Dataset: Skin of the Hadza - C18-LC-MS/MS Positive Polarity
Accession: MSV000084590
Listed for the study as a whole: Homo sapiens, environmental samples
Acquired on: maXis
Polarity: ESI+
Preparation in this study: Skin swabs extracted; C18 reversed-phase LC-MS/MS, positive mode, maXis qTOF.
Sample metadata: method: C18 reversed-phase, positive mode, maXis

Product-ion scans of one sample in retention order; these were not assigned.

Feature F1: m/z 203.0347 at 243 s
# MAJOR, over 30%
84.9590 / 97.9863 / 101.0565 / 101.9479 / 109.1033 / 113.9872 / 129.0250 / 143.9959 / 144.9919 / 156.1066 / 158.0477 / 162.0058 / 162.9998 / 178.9976 / 184.0387 / 185.0271 / 186.9577 / 192.0951 / 199.9921 / 200.1074
# MODERATE, 10 to 30%
180.0151 / 186.0508 / 191.0961
# MINOR, up to 10%
126.9243

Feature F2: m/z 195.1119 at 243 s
# MAJOR, over 30%
136.0732 / 137.0759 / 140.9507 / 141.9746 / 144.9799 / 164.9960 / 172.9711 / 176.9467 / 181.0516
# MODERATE, 10 to 30%
152.9506 / 154.9660 / 172.9398
# MINOR, up to 10%
136.1487

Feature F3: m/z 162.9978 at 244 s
# MAJOR, over 30%
101.0325 / 119.0452 / 121.9785 / 127.0229 / 127.9725 / 129.0453 / 137.0568 / 138.0553 / 139.9795 / 142.0575 / 144.0033 / 146.9906 / 149.0636 / 160.0739
# MODERATE, 10 to 30%
117.9760 / 129.9163 / 143.9691

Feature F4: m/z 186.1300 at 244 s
# MAJOR, over 30%
163.1136 / 186.1291
# MODERATE, 10 to 30%
89.0391 / 114.0912 / 115.1555 / 125.9867 / 126.0367 / 127.0947 / 141.0805 / 143.9953 / 145.1037 / 153.1203 / 164.1165 / 164.9398 / 170.9610 / 181.0302 / 181.1261
# MINOR, up to 10%
79.0197 / 100.0676 / 101.9639 / 121.0690 / 146.1057 / 151.0729 / 162.0037 / 165.1135 / 170.0083 / 180.0178 / 182.9936

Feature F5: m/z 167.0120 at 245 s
# MAJOR, over 30%
84.9605 / 85.9594 / 102.9702 / 103.9834 / 114.0063 / 124.0890 / 125.9824 / 126.9490 / 143.9962 / 144.9608 / 149.9613 / 149.9850 / 162.0094

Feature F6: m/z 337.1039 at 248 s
# MAJOR, over 30%
337.1058
# MODERATE, 10 to 30%
95.0816 / 219.0705 / 224.0927 / 227.1238 / 228.1136 / 245.1552 / 278.1576 / 279.1532 / 288.9675 / 296.1974 / 297.1460 / 302.8762 / 313.2045 / 314.7194 / 319.3319 / 321.3103 / 329.9529
# MINOR, up to 10%
186.9821 / 195.9081 / 222.9454 / 225.1117 / 234.0097

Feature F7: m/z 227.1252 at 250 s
# MAJOR, over 30%
109.1012 / 110.0961 / 137.9898 / 138.9842 / 157.9902 / 163.0252 / 173.1385 / 227.1266
# MODERATE, 10 to 30%
98.9747 / 114.0869 / 143.9929 / 162.0012 / 162.9998 / 167.9768 / 170.9792 / 181.0863 / 183.9900 / 205.0167 / 205.9572 / 215.0838
# MINOR, up to 10%
192.8839 / 199.9133

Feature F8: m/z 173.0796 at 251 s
# MAJOR, over 30%
112.9705 / 114.0903 / 119.0170 / 131.0245 / 151.0240 / 173.0766
# MODERATE, 10 to 30%
79.0232 / 87.0448 / 108.9123 / 115.0957 / 121.8314 / 132.0012 / 147.0460 / 149.9411 / 150.0191 / 162.0038 / 170.9012

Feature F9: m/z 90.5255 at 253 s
# MAJOR, over 30%
79.0163 / 88.0228
# MINOR, up to 10%
78.0804

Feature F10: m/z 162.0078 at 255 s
# MAJOR, over 30%
97.9883 / 102.0905 / 107.0488 / 116.0019 / 119.9602 / 124.0226 / 125.0943 / 125.9876 / 135.0975 / 139.9835 / 142.0646 / 143.9978 / 162.0086

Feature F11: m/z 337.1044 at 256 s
# MAJOR, over 30%
337.1081
# MODERATE, 10 to 30%
140.9913 / 151.0930 / 176.9770 / 186.9257 / 202.1043 / 203.9684 / 212.9411 / 219.0566 / 228.9320 / 243.1710 / 252.0967 / 263.9409 / 282.1185 / 293.9854 / 294.9475 / 295.2003 / 299.8921 / 308.9697 / 319.2692 / 331.2121
# MINOR, up to 10%
218.9595 / 294.9066 / 324.1439

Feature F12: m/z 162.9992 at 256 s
# MAJOR, over 30%
97.9886 / 104.0446 / 105.0305 / 107.0491 / 108.0492 / 110.0360 / 119.9693 / 121.0650 / 121.9065 / 123.0815 / 129.0526 / 135.0796 / 139.9833 / 140.9865 / 144.9948 / 145.1073 / 155.0210 / 160.0718
# MODERATE, 10 to 30%
137.0415 / 141.0786

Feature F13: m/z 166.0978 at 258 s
# MAJOR, over 30%
84.9579 / 108.9395 / 123.0527 / 124.0901 / 125.9832 / 143.9967 / 148.9886 / 155.1099 / 162.0016 / 166.0950
# MODERATE, 10 to 30%
125.0945 / 138.8744 / 144.1579 / 144.9611 / 148.9717
# MINOR, up to 10%
120.9774 / 144.1030

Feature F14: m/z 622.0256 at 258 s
# MAJOR, over 30%
170.9640 / 207.0119 / 208.9645 / 225.9304 / 229.9285 / 254.9295 / 266.9855 / 269.9369 / 271.9594 / 288.9345 / 289.9391 / 313.8636 / 328.8495 / 336.9569 / 342.7994 / 391.1309 / 417.2648 / 459.9392 / 472.4652 / 503.1912 / 539.4193 / 544.0281 / 550.9177 / 558.0148 / 574.7977 / 574.9836 / 601.9908 / 622.0267

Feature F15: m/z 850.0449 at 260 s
# MAJOR, over 30%
675.9872 / 808.0047
# MODERATE, 10 to 30%
154.9961 / 203.9937 / 242.0033 / 299.9245 / 302.8840 / 319.9336 / 323.0170 / 380.4005 / 382.9291 / 451.1386 / 462.0139 / 474.3558 / 480.1978 / 484.7920 / 518.5778 / 561.9718 / 607.9913 / 685.8826 / 694.9988 / 788.2468 / 806.8820 / 808.1102 / 809.0036 / 809.9988 / 848.4387 / 850.0391

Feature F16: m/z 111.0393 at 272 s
# MAJOR, over 30%
79.0180 / 88.0261 / 97.0088 / 97.0284 / 97.9904 / 99.0118 / 100.0359
# MODERATE, 10 to 30%
99.9067 / 101.0947 / 109.0329

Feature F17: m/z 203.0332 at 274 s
# MAJOR, over 30%
90.9762 / 97.1085 / 101.0645 / 125.8359 / 133.9837 / 143.9947 / 144.9919 / 158.9864 / 160.9881 / 162.0079 / 162.9993 / 163.9353 / 176.0229 / 178.9790 / 180.0157 / 191.0576 / 196.9838
# MODERATE, 10 to 30%
116.9933

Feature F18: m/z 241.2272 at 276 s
# MAJOR, over 30%
183.0474 / 241.2276
# MODERATE, 10 to 30%
143.9977 / 158.0877 / 195.1381 / 197.0062 / 231.0599
# MINOR, up to 10%
219.0206

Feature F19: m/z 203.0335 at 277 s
# MAJOR, over 30%
87.0412 / 97.9962 / 109.9815 / 116.0041 / 136.0746 / 143.9573 / 143.9986 / 144.0885 / 144.9962 / 145.9272 / 149.1244 / 150.9337 / 157.0820 / 158.0003 / 160.9779 / 162.0089 / 164.9961 / 177.0771 / 177.9698 / 178.9977 / 181.9491 / 185.9452 / 191.9795 / 198.0094 / 199.0178
# MODERATE, 10 to 30%
138.0227 / 162.9974 / 191.1594

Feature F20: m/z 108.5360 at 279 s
# MAJOR, over 30%
88.9903 / 96.0098 / 98.0257 / 106.0330 / 107.0324

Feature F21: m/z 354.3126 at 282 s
# MAJOR, over 30%
95.0817 / 128.0469 / 165.1622 / 195.1190 / 222.1894 / 247.2426 / 250.2183 / 275.2345 / 320.2612 / 337.2856 / 354.3124
# MODERATE, 10 to 30%
151.1537 / 194.1851 / 219.0974 / 259.2392 / 275.9970 / 280.9803 / 282.2733 / 296.8655 / 303.9745 / 307.0744 / 308.9167 / 311.1115 / 311.3115 / 311.8484 / 331.2136 / 333.2190 / 338.2827

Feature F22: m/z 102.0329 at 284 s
# MAJOR, over 30%
88.0223
# MODERATE, 10 to 30%
79.0177 / 79.0799 / 97.0274
# MINOR, up to 10%
80.1158 / 91.0010 / 100.0330

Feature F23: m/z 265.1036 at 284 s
# MAJOR, over 30%
136.0747 / 169.1206 / 221.0884 / 223.0853 / 265.1050
# MODERATE, 10 to 30%
209.1283 / 243.0465
# MINOR, up to 10%
99.0976 / 204.9573

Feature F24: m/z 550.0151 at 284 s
# MAJOR, over 30%
133.9678 / 167.0919 / 185.8722 / 205.9376 / 266.8814 / 270.9274 / 290.9520 / 301.2079 / 311.1081 / 321.3680 / 321.9242 / 330.9402 / 376.9955 / 379.1255 / 387.1538 / 467.4997 / 468.1791 / 494.1826 / 512.1367 / 518.9982 / 519.5108 / 526.9653 / 527.5120 / 528.0007 / 528.4850 / 529.0611 / 531.6389 / 536.0073

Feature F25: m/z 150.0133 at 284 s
# MAJOR, over 30%
110.0838 / 123.9630 / 128.0222 / 132.0029 / 136.9504 / 137.0808
# MINOR, up to 10%
130.9497

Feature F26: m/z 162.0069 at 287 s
# MAJOR, over 30%
84.9623 / 97.9845 / 107.0511 / 116.0086 / 116.0664 / 117.9806 / 121.9678 / 125.9834 / 135.9890 / 139.9858 / 140.0308 / 152.0866 / 162.0079

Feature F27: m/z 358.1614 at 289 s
# MAJOR, over 30%
245.0791
# MODERATE, 10 to 30%
186.9201 / 246.0749
# MINOR, up to 10%
114.0851 / 136.0841 / 167.0370 / 172.0941 / 172.1124 / 172.9612 / 189.0354 / 219.0918 / 224.9991 / 237.8276 / 243.1770 / 245.2151 / 254.9805 / 258.9355 / 283.0441 / 283.1612 / 312.1122 / 312.1508 / 315.0343 / 316.1080 / 317.0277 / 317.9523 / 333.9420 / 336.2130

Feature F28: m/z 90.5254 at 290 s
# MAJOR, over 30%
79.0201 / 88.0238 / 90.5262
# MODERATE, 10 to 30%
79.5208 / 81.5207
# MINOR, up to 10%
81.8262

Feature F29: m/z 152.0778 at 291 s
# MAJOR, over 30%
91.0332 / 97.9894 / 109.0037 / 111.0495 / 116.0041 / 129.0573 / 138.0670 / 141.0711 / 142.0647 / 147.0268 / 152.0767
# MODERATE, 10 to 30%
96.0223 / 99.0341 / 112.0722 / 114.0382 / 118.0473 / 120.0605 / 125.0254 / 138.0248

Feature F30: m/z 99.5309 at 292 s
# MAJOR, over 30%
79.0180 / 87.0060 / 88.0235 / 96.0107 / 97.0305 / 98.0159

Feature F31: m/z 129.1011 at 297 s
# MAJOR, over 30%
84.9615 / 111.9662 / 129.1018
# MODERATE, 10 to 30%
127.1015

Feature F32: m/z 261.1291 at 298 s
# MAJOR, over 30%
113.0404 / 139.0406 / 146.0305 / 159.0066 / 162.0039 / 178.9911 / 192.0263 / 200.1048 / 202.0896 / 232.0615 / 234.8928 / 238.0050 / 238.8154 / 245.1586
# MODERATE, 10 to 30%
224.0275
# MINOR, up to 10%
118.0603 / 182.8244 / 226.7616

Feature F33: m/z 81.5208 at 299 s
# MAJOR, over 30%
79.0195 / 79.5208
# MODERATE, 10 to 30%
79.1631
# MINOR, up to 10%
77.4653

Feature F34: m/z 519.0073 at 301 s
# MAJOR, over 30%
95.0084 / 149.0618 / 165.0886 / 216.0715 / 220.9707 / 241.1355 / 241.8244 / 262.0646 / 263.1407 / 276.0804 / 281.3079 / 289.8415 / 299.8782 / 318.9534 / 354.3701 / 368.9793 / 388.8427 / 405.1109 / 408.1498 / 442.9215 / 444.9699 / 461.0196 / 485.2877 / 498.4868 / 499.0355 / 501.0138 / 507.5008 / 510.5016

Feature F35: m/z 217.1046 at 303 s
# MAJOR, over 30%
217.1026
# MODERATE, 10 to 30%
114.0935 / 125.0567 / 125.9878 / 171.9871 / 177.1355 / 184.1037 / 196.8642 / 198.0460 / 202.1322 / 206.9889 / 214.0475
# MINOR, up to 10%
167.9668

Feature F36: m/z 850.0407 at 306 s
# MAJOR, over 30%
807.9951
# MODERATE, 10 to 30%
83.0210 / 126.0256 / 135.0099 / 172.1043 / 261.1119 / 269.9431 / 299.9220 / 319.9366 / 338.2169 / 343.8453 / 351.2507 / 368.9704 / 396.7695 / 461.1077 / 517.3417 / 552.7479 / 617.7457 / 655.9990 / 658.6853 / 664.2896 / 670.6177 / 675.9934 / 709.2797 / 714.7653 / 762.4376 / 809.0009 / 846.3828

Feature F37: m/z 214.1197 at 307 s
# MAJOR, over 30%
84.9597 / 100.9927 / 125.9877 / 126.9917 / 151.9810 / 156.1093 / 168.9550 / 169.1567 / 181.0224
# MINOR, up to 10%
199.2255

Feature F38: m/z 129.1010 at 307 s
# MAJOR, over 30%
129.1013
# MODERATE, 10 to 30%
110.0858 / 111.0223

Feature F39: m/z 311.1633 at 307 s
# MAJOR, over 30%
135.0430 / 135.0607 / 145.1381 / 155.1147 / 160.9908 / 161.0956 / 166.8760 / 177.0507 / 187.0041 / 197.0594 / 208.1632 / 209.1138 / 226.0378 / 229.1120 / 237.1072 / 237.9928 / 245.1929 / 249.2630 / 249.9352 / 250.1113 / 251.0964 / 267.0047 / 268.1365 / 271.1760 / 275.1520 / 276.2116 / 292.9561 / 293.2250

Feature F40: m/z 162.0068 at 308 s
# MAJOR, over 30%
83.9784 / 84.9606 / 139.9778 / 141.9581 / 144.0002
# MODERATE, 10 to 30%
80.9543 / 121.9710
# MINOR, up to 10%
139.9987 / 140.8186

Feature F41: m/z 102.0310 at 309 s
# MAJOR, over 30%
79.0176 / 82.0276 / 88.0229 / 97.0287
# MODERATE, 10 to 30%
85.0037 / 89.0261 / 91.0237 / 100.0276
# MINOR, up to 10%
80.0606

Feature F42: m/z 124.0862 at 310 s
# MAJOR, over 30%
124.0895
# MODERATE, 10 to 30%
97.9923 / 100.0319
# MINOR, up to 10%
104.0748

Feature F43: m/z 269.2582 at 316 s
# MAJOR, over 30%
172.1019 / 189.9932 / 195.0996 / 229.0701 / 230.0973 / 238.0697 / 241.1009 / 250.2656 / 251.2101 / 253.1771 / 265.9794 / 269.2549
# MODERATE, 10 to 30%
227.0644
# MINOR, up to 10%
170.2135

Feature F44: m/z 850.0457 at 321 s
# MAJOR, over 30%
437.1920
# MODERATE, 10 to 30%
438.1953 / 807.9963
# MINOR, up to 10%
332.7798 / 439.1890 / 699.5439 / 761.2300 / 807.7788 / 809.0045 / 850.0490

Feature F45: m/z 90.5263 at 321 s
# MAJOR, over 30%
79.0175 / 88.0242 / 90.5237

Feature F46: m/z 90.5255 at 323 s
# MAJOR, over 30%
79.0173 / 79.5155 / 87.6806 / 88.0226
# MODERATE, 10 to 30%
80.6434 / 90.5256

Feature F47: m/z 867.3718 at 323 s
# MAJOR, over 30%
453.1716
# MODERATE, 10 to 30%
119.0888 / 173.9665 / 383.9722 / 417.0291 / 453.0787 / 454.1708 / 477.7173 / 525.1949 / 584.0435 / 731.4190 / 754.6680 / 781.2064
# MINOR, up to 10%
249.1063 / 349.2231 / 363.1432 / 385.2355 / 437.1982 / 455.1664 / 521.1340 / 589.8186 / 604.8965 / 634.9869 / 661.6025 / 678.0889 / 683.6866 / 698.9979 / 743.8491

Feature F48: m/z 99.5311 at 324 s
# MAJOR, over 30%
79.0039 / 79.0190 / 80.0286 / 87.0042 / 88.0233 / 97.0264 / 97.9934
# MODERATE, 10 to 30%
87.9376

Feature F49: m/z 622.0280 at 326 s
# MAJOR, over 30%
622.0273
# MODERATE, 10 to 30%
172.0992 / 210.9233 / 211.1573 / 268.9120 / 308.9587 / 332.9361 / 351.9592 / 383.8631 / 428.0181 / 437.2081 / 444.7255 / 449.1767 / 453.7898 / 461.7187 / 478.0025 / 478.1823 / 480.4239 / 520.7845 / 554.1232 / 563.2257 / 563.9100 / 565.1241 / 573.1796 / 579.4638 / 582.2429 / 585.2452 / 607.0107

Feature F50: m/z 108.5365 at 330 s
# MAJOR, over 30%
77.9981 / 87.0080 / 97.9904 / 100.0261

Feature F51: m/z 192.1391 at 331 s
# MAJOR, over 30%
192.1364
# MODERATE, 10 to 30%
107.9581 / 114.0914 / 119.0483 / 120.0497 / 133.9582 / 149.9502 / 150.9339 / 152.9631 / 165.1060 / 167.8071 / 167.9536 / 168.0518 / 168.9680 / 170.9769 / 172.9557 / 189.0406
# MINOR, up to 10%
169.9774 / 175.0406
